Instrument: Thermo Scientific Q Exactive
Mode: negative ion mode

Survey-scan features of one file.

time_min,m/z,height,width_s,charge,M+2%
3.65,315.254,4.1e4,16,-,-
3.66,156.065,9.3e4,31,-,-
3.66,145.042,4.3e4,24,-,-
3.67,164.035,4.5e5,16,-,-
3.67,143.990,1.5e5,14,-,-
3.67,255.102,1.1e5,13,1,-
3.67,146.061,9.7e4,17,-,-
3.67,225.139,4.5e4,38,-,-
3.68,211.036,2.3e5,19,1,-
3.69,92.050,1.9e5,13,-,-
3.70,159.058,1.9e5,3,-,-
3.70,169.040,7.4e4,35,-,-
3.70,414.301,7.2e4,14,1,-
3.71,181.941,5.1e4,10,-,-
3.74,159.058,1.6e5,10,-,-
3.75,96.960,3.1e5,2,-,-
3.76,236.105,2.6e5,15,1,-
3.76,356.171,2.3e5,17,1,-
3.77,158.125,3.7e5,4,-,-
3.77,264.008,2.0e5,17,1,-
3.77,221.154,1.8e5,18,-,-
3.77,143.991,9.6e4,5,-,-
3.77,255.104,7.6e4,5,-,-
3.77,220.146,6.4e4,14,-,-
3.78,135.045,2.2e5,11,-,-
3.79,329.152,5.5e4,13,-,-
3.79,295.182,5.0e4,3,-,-
3.80,158.124,4.0e5,11,-,-
3.80,336.898,1.2e5,41,-,-
3.80,228.205,1.1e5,17,-,-
3.82,143.990,8.6e4,8,-,-
3.83,157.997,3.0e5,4,-,-
3.83,241.217,1.2e5,19,-,-
3.85,157.998,3.8e5,9,-,-
3.85,158.124,2.9e5,22,-,-
3.85,101.057,1.0e5,6,-,-
3.88,100.992,1.0e5,8,-,-
3.91,96.960,2.3e5,3,-,-
3.96,100.991,1.2e5,14,-,-
3.98,101.057,9.4e4,3,-,-
4.02,98.949,1.1e5,32,-,-
4.04,181.077,2.7e5,15,1,-
4.04,249.051,2.0e5,30,-,-
4.04,213.186,7.3e4,97,-,-
4.07,258.921,1.7e5,49,-,-
4.07,158.125,1.6e5,14,-,-
4.07,107.050,1.6e5,31,1,-
4.07,112.985,1.6e5,144,-,-
4.07,276.931,1.1e5,50,-,-
4.07,365.117,6.2e4,14,-,-
4.07,144.101,4.2e4,14,-,-
4.09,219.077,4.5e5,12,1,-
4.09,157.998,2.0e5,13,-,-
4.09,221.104,1.2e5,55,1,-
4.09,187.107,8.0e4,159,-,-
4.09,105.046,7.2e4,116,-,-
4.09,105.979,6.1e4,24,-,-
4.09,339.927,5.9e4,14,-,-
4.09,161.108,5.5e4,63,-,-
4.09,157.024,4.7e4,125,-,-
4.12,132.082,2.1e5,15,1,-
4.12,203.082,1.9e5,15,1,-
4.12,198.954,1.4e5,14,-,-
4.12,191.107,7.1e4,51,-,-
4.12,222.990,6.9e4,13,-,-
4.12,282.073,5.5e4,16,-,-
4.12,200.119,5.1e4,183,-,-
4.12,153.067,4.9e4,19,-,-
4.14,146.966,2.1e5,16,-,-
4.14,101.057,2.0e5,12,-,-
4.17,185.154,1.7e5,14,1,-
4.17,155.027,1.5e5,177,-,-
4.17,297.243,1.3e5,19,-,-
4.17,512.268,1.3e5,13,1,-
4.17,100.040,6.5e4,89,-,-
4.17,205.159,6.5e4,52,-,-
4.17,206.001,6.5e4,13,-,-
4.17,352.213,5.7e4,20,-,-
4.17,313.078,5.6e4,37,-,-
4.17,167.019,5.3e4,10,-,-
4.17,291.114,4.8e4,14,-,-
4.17,328.109,4.8e4,10,-,-
4.17,235.121,4.6e4,21,-,-
4.19,167.061,3.7e5,12,1,-
4.19,165.040,1.3e5,27,-,-
4.19,196.025,8.2e4,20,-,-
4.19,309.170,4.3e4,22,-,-
4.21,269.212,2.4e5,10,1,-
4.21,312.908,9.5e4,12,-,-
4.21,249.088,8.6e4,10,-,-
4.21,293.016,7.8e4,10,-,-
4.21,486.124,7.0e4,9,-,-
4.21,88.004,6.9e4,16,-,-
4.21,153.030,5.3e4,14,-,-
4.21,331.267,5.2e4,19,-,-
4.21,95.010,4.9e4,13,-,-
4.24,159.056,3.8e5,16,1,-
4.24,181.017,1.8e5,19,1,-
4.24,381.192,1.5e5,7,-,-
4.24,330.919,1.4e5,10,1,49
